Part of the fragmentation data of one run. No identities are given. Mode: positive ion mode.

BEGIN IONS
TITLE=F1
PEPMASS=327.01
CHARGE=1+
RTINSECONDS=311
98.9851 100
174.9930 56
251.0014 22
327.0099 3
END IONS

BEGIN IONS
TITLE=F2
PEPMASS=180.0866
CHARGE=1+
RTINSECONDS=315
60.0455 24
84.0454 5
85.0294 3
88.0403 10
102.0558 39
103.0397 5
120.0663 100
121.0695 3
126.0557 4
148.0611 6
162.0768 17
180.0874 79
END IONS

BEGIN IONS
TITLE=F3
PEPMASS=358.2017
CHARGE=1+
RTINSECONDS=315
135.0812 4
161.0968 13
173.0975 2
191.1074 100
192.1108 6
358.2027 47
END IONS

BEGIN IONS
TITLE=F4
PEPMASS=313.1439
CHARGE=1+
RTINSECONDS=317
91.0552 100
92.0586 5
97.0293 8
136.0625 17
149.0240 51
150.0275 2
205.0872 4
272.9703 9
296.0811 3
END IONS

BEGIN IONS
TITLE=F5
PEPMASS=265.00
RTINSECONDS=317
72.0818 10
223.9778 44
241.9884 100
256.0041 37
END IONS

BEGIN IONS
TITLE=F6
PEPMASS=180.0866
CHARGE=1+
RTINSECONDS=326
60.0455 23
84.0453 5
85.0291 3
88.0402 12
102.0558 40
103.0397 5
120.0662 100
121.0695 3
126.0555 4
134.0971 2
148.0609 6
162.0766 20
180.0874 73
END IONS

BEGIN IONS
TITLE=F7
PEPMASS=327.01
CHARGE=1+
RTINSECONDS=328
98.9850 100
132.0658 3
174.9929 57
196.0647 3
251.0012 22
327.0088 3
END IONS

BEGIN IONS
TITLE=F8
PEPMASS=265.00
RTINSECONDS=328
72.0818 2
196.9659 2
223.9776 50
237.9927 2
241.9883 100
256.0040 33
END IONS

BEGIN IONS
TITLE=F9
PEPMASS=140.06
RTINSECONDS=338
58.0663 11
70.0410 3
71.0614 9
85.0770 53
98.0722 31
112.0877 100
113.0466 9
140.0573 37
END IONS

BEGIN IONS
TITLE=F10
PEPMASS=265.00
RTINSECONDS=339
196.9662 2
223.9777 64
237.9936 3
241.9884 100
256.0041 35
END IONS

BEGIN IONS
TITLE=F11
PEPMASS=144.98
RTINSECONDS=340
58.0663 2
62.9302 11
69.0346 2
86.0360 3
103.9564 8
121.9669 100
144.9827 4
END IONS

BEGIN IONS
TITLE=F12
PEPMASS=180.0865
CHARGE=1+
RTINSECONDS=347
60.0455 26
84.0453 5
85.0292 4
88.0402 12
102.0558 37
103.0399 6
107.0499 8
120.0662 100
124.0766 3
126.0554 3
134.0971 10
148.0610 5
151.0635 3
162.0768 19
180.0875 77
END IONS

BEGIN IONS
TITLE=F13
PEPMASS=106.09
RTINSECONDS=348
58.0662 75
88.0766 9
89.0844 12
106.0870 100
END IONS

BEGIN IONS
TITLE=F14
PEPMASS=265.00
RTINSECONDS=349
196.9662 3
223.9775 75
237.9927 3
241.9881 100
256.0038 37
END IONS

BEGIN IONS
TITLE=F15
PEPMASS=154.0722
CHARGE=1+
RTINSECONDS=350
95.0612 4
109.0518 2
126.0780 64
127.0821 2
136.0623 21
137.0462 1
154.0728 100
END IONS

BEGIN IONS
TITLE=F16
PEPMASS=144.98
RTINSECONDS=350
58.0662 9
62.9301 11
84.0815 10
103.9564 7
121.9668 100
144.9824 6
END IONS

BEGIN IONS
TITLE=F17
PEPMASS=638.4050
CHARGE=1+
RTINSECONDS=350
134.0605 60
135.0639 3
151.0634 6
152.0711 88
153.0748 3
205.1595 3
451.3259 2
469.3338 3
638.4068 100
END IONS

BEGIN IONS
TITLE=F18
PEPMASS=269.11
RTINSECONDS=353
57.0346 8
60.0454 37
75.0450 7
136.0621 17
167.0289 5
177.0550 63
180.0423 6
191.0825 18
195.0661 31
211.0723 7
221.0920 6
223.9766 10
233.0938 25
241.9885 17
250.9885 100
251.1038 40
251.9918 10
END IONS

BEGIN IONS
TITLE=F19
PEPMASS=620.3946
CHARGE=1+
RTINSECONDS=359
134.0605 84
135.0639 4
147.1170 2
151.0633 10
152.0711 100
153.0746 5
205.1591 6
405.3177 2
433.3122 2
451.3226 2
620.3961 98
END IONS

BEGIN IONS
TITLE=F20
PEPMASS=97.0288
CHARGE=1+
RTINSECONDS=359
53.0034 3
69.0345 17
70.0660 1
71.0139 1
97.0292 100
END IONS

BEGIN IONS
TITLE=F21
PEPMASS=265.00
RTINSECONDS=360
185.1737 3
196.9662 3
223.9775 66
237.9935 2
241.9881 100
256.0039 35
END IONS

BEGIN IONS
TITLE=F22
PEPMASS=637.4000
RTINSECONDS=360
134.0604 62
151.0632 19
152.0709 100
205.1590 2
223.1695 2
451.3212 3
469.3320 3
637.3986 32
END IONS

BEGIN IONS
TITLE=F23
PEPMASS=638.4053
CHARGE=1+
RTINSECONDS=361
134.0605 66
135.0640 2
151.0633 5
152.0711 91
153.0746 4
205.1595 3
223.1697 2
423.3275 2
451.3225 2
469.3323 2
638.4067 100
END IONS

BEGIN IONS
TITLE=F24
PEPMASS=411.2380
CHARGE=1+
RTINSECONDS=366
95.0500 9
107.0864 10
119.0862 10
121.1019 12
133.1020 11
145.1018 17
147.1167 14
167.1076 12
173.1335 23
175.1488 16
183.0656 12
185.1328 19
191.1440 29
201.1281 9
203.1441 21
211.0723 19
213.1280 10
219.1022 38
221.1545 15
231.1388 22
243.0983 10
249.1486 10
277.0652 35
299.1652 10
305.0610 14
311.2011 12
321.1865 9
327.1962 15
339.1966 30
345.2077 19
357.2068 64
375.2180 54
380.0932 35
393.2284 100
394.2329 16
411.2398 69
END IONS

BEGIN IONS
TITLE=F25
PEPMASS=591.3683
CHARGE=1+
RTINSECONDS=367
93.0708 5
95.0863 8
105.0342 12
107.0862 4
119.0862 4
133.1017 4
145.1014 8
147.1176 6
149.1326 4
159.1171 5
173.1333 5
175.1489 6
185.1330 5
187.1488 14
189.1644 7
199.1489 9
203.1440 12
205.1593 24
223.1699 20
227.1437 20
231.1390 9
231.1747 10
249.1856 6
315.2327 6
349.1810 6
405.3179 8
423.3275 32
424.3304 4
433.3116 8
441.3379 35
442.3401 5
451.3224 25
469.3331 50
470.3353 7
573.3605 9
591.3701 100
END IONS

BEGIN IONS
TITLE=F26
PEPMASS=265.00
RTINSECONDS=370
196.9665 2
223.9776 55
237.9935 2
241.9882 100
256.0040 33
END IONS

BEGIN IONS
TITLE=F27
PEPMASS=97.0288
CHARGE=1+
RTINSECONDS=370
53.0033 3
69.0345 17
70.0661 1
71.0136 1
97.0292 100
END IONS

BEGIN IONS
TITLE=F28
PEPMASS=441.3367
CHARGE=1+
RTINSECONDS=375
93.0706 2
95.0863 4
107.0865 3
109.1020 2
119.0861 5
121.1019 3
130.1595 5
133.1019 3
145.1015 5
147.1179 4
157.1004 4
159.1178 2
161.1332 3
171.1178 3
173.1330 7
175.1486 8
177.1646 2
183.1178 2
185.1329 7
187.1487 9
199.1487 14
201.1644 5
203.1439 18
205.1594 17
213.1649 3
223.1700 15
253.1960 4
347.2725 3
405.3164 11
423.3272 92
424.3300 15
441.3376 100
END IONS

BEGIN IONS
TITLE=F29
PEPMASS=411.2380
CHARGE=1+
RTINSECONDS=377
95.0500 10
107.0864 7
119.0865 9
121.1022 8
125.0603 7
127.0763 8
133.1016 12
145.1014 16
147.1171 11
155.0712 7
167.1075 12
173.1330 23
175.1490 20
185.1326 15
187.1484 11
191.1438 36
203.1432 22
213.1282 12
219.1025 40
221.1541 16
231.1387 28
237.1122 10
249.1479 10
299.1656 8
311.2021 13
321.1868 8
327.1964 16
329.2135 10
339.1961 30
345.2068 16
349.2023 8
357.2071 57
375.2179 57
393.2282 100
394.2310 16
411.2391 75
END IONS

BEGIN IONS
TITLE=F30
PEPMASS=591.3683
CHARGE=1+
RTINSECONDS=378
95.0863 6
105.0342 10
119.0862 5
145.1018 7
147.1174 6
157.1015 4
159.1172 4
173.1331 4
175.1488 7
177.1642 4
185.1331 5
187.1487 13
189.1643 6
199.1486 9
203.1438 13
205.1594 20
213.1283 4
223.1698 21
227.1438 20
229.1591 4
231.1391 8
231.1748 9
249.1857 5
315.2328 6
349.1808 5
405.3167 7
423.3274 31
424.3304 4
433.3123 11
441.3378 32
442.3418 5
451.3222 25
469.3330 51
470.3366 8
573.3602 9
591.3699 100
END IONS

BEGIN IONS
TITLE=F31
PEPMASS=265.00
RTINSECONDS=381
196.9668 3
223.9776 71
237.9926 2
241.9882 100
256.0039 35
END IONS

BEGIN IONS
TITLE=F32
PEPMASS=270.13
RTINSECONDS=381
60.0455 100
90.0558 11
103.0400 2
151.0756 4
177.0553 7
191.0710 6
195.0666 2
205.0870 3
211.0722 2
252.1232 3
END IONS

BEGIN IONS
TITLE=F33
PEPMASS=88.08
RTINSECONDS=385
58.0662 1
60.0819 2
70.0662 23
71.0695 1
72.0455 4
72.0816 1
88.0766 100
END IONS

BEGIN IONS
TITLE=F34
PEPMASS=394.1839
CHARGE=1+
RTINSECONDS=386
60.0567 46
86.0358 26
99.0686 4
103.0622 19
141.0776 33
147.1173 2
150.0270 3
189.0793 6
201.1255 2
203.1439 2
205.0980 12
206.1053 12
209.1178 2
219.1022 2
232.0850 13
233.1123 3
274.1071 3
291.1335 100
292.1378 11
339.1967 2
357.2064 5
358.2102 4
363.1777 2
364.1853 8
375.2180 7
376.2237 4
END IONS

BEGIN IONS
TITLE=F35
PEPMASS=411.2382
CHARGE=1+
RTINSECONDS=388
95.0498 9
107.0867 8
119.0864 11
121.1018 14
125.0607 8
145.1016 13
147.1173 10
161.1328 9
167.1070 11
173.1333 19
175.1490 13
185.1331 17
187.1490 8
191.1437 33
201.1284 8
203.1436 18
205.1596 7
213.1284 9
219.1022 40
221.1538 14
231.1387 20
249.1488 12
297.1864 8
299.1660 8
311.1988 10
327.1966 16
329.2115 11
339.1967 25
345.2073 15
349.2029 8
357.2071 63
358.2112 8
375.2177 48
393.2285 100
394.2327 9
411.2393 79
END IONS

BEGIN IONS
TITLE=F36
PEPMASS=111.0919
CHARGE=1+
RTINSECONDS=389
69.0710 1
70.0410 16
70.0662 12
83.0613 1
111.0924 100
END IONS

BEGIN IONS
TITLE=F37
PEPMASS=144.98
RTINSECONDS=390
55.0554 15
62.0612 100
62.9301 6
63.0645 3
83.0865 17
85.0294 4
103.9563 5
121.9668 63
144.9827 3
END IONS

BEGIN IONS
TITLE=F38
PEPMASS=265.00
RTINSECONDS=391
196.9666 3
223.9776 70
241.9883 100
251.9837 2
256.0040 38
END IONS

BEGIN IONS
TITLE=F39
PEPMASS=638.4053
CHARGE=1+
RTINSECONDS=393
134.0606 63
135.0638 2
151.0636 3
152.0712 84
153.0744 3
187.1483 2
205.1601 2
223.1699 2
451.3230 2
469.3329 3
638.4072 100
END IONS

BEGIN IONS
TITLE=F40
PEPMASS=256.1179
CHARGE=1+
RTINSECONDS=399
60.0455 100
90.0558 13
137.0602 4
177.0554 4
238.1084 3
256.1187 47
END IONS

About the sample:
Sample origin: Avena barbata
Acquired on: Q Exactive
Preparation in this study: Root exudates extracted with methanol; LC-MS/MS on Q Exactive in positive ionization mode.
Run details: setting: hydroponic culture; material: root exudate; method: positive mode, MS/MS, Q Exactive; time: 12 weeks; extract: methanol
Dataset: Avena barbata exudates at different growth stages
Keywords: Plant exudates, LCMS, Avena
MassIVE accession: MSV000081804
